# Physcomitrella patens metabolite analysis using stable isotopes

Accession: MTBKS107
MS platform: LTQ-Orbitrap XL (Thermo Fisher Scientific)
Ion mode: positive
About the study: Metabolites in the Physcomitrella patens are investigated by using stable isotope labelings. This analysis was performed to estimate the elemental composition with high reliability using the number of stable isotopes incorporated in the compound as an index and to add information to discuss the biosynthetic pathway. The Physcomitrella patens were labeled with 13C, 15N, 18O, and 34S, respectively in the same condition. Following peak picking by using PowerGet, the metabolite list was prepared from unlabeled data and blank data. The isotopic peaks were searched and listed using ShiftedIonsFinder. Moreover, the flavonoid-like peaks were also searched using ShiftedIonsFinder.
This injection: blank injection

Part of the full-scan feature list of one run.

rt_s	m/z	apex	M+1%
3320	943.282	1.8e4	-
3320	1310.381	1.7e4	-
3320	1160.344	1.5e4	98
3320	1308.382	1.4e4	-
3320	1087.325	1.4e4	-
3320	955.300	1.1e4	-
3320	883.476	9.3e3	-
3320	487.362	5.9e3	-
3320	696.600	5.7e3	41
3320	1298.364	5.5e3	-
3320	612.506	5.2e3	30
3320	718.584	5.1e3	-
3320	1027.322	4.7e3	-
3320	807.460	4.3e3	-
3320	568.480	4.3e3	-
3320	1142.388	4.3e3	-
3320	867.266	4.3e3	-
3320	702.589	4.3e3	-
3320	956.496	4.2e3	-
3320	490.309	3.9e3	-
3320	1382.402	3.8e3	123
3320	806.688	3.7e3	77
3320	822.719	3.5e3	-
3320	661.487	3.4e3	-
3320	922.527	3.3e3	-
3320	714.553	3.3e3	-
3320	282.280	3.2e3	-
3320	660.542	2.9e3	-
3320	197.743	2.9e3	-
3320	760.559	2.7e3	-
3351	614.144	4.6e3	-
3357	702.214	2.1e4	-
3357	866.265	7.1e3	-
3357	1312.379	5.8e3	-
3357	848.735	3.6e3	-
3360	1000.289	2.8e4	51
3360	1017.625	1.8e4	110
3360	1086.325	1.4e4	-
3360	1088.323	9.8e3	-
3360	784.579	6.2e3	-
3360	1240.358	5.8e3	35
3360	853.249	5.0e3	-
3360	918.840	4.5e3	-
3360	682.636	3.9e3	50
3360	197.741	3.3e3	-
3366	803.566	4.4e3	65
3366	938.319	3.0e3	85
3370	864.268	1.7e4	59
3370	1016.303	9.4e3	-
3370	798.610	9.3e3	52
3370	710.492	7.5e3	-
3370	679.449	3.9e3	-
3370	724.507	2.8e3	-
3373	740.553	5.2e3	37
3379	628.224	8.2e3	56
3379	630.172	4.2e3	-
3379	642.188	3.1e3	-
3381	656.227	3.4e4	35
3381	297.083	3.1e4	-
3381	633.151	2.8e4	34
3381	355.071	2.0e4	27
3381	241.075	1.4e4	-
3381	446.120	1.4e4	-
3381	389.113	7.6e3	-
3381	629.178	6.7e3	-
3381	429.090	6.3e3	-
3381	224.064	5.9e3	-
3381	1026.322	5.8e3	-
3381	298.083	4.5e3	-
3381	577.127	4.1e3	-
3381	281.052	3.3e3	-
3381	299.080	2.9e3	-
3381	578.728	2.7e3	-
3384	628.215	7.6e3	52
3384	628.175	5.8e3	-
3384	696.527	4.8e3	-
3384	1017.302	4.1e3	-
3384	628.237	2.9e3	-
3387	1014.305	3.5e4	-
3387	1018.628	1.5e4	16
3387	1020.103	8.5e3	49
3387	774.535	7.2e3	55
3387	1019.129	5.7e3	-
3387	682.488	3.9e3	-
3387	1028.320	3.9e3	52
3387	610.578	3.6e3	-
3390	652.501	3.6e3	-
3393	458.421	3.8e3	-
3396	680.481	3.4e4	-
3396	1015.304	2.1e4	-
3396	763.519	2.0e4	-
3396	916.834	1.9e4	64
3396	736.544	1.5e4	-
3396	1020.604	8.5e3	-
3396	954.496	8.3e3	-
3396	806.458	7.7e3	-
3396	1089.324	7.0e3	-
3396	891.822	6.3e3	-
3396	944.281	6.0e3	-
3396	1023.082	5.8e3	67
3396	780.570	4.9e3	-
3396	638.434	4.1e3	34
3396	1123.651	3.8e3	-
3396	679.550	2.7e3	-
3399	907.774	2.2e4	66
3399	271.188	4.3e3	-
3399	992.752	4.0e3	-
3402	881.758	1.1e4	56
3405	902.396	1.6e4	-
3405	354.337	1.3e4	-
3405	1022.580	5.6e3	-
3408	764.538	3.6e4	45
3408	750.523	2.5e4	49
3408	716.230	1.9e4	-
3408	790.249	1.7e4	-
3408	663.455	1.4e4	-
3411	226.012	3.2e4	-
3411	144.982	3.1e4	-
3411	188.979	2.8e4	-
3411	354.319	2.4e4	-
3411	885.368	2.1e4	-
3411	197.744	1.4e4	-
3413	575.504	2.4e4	-
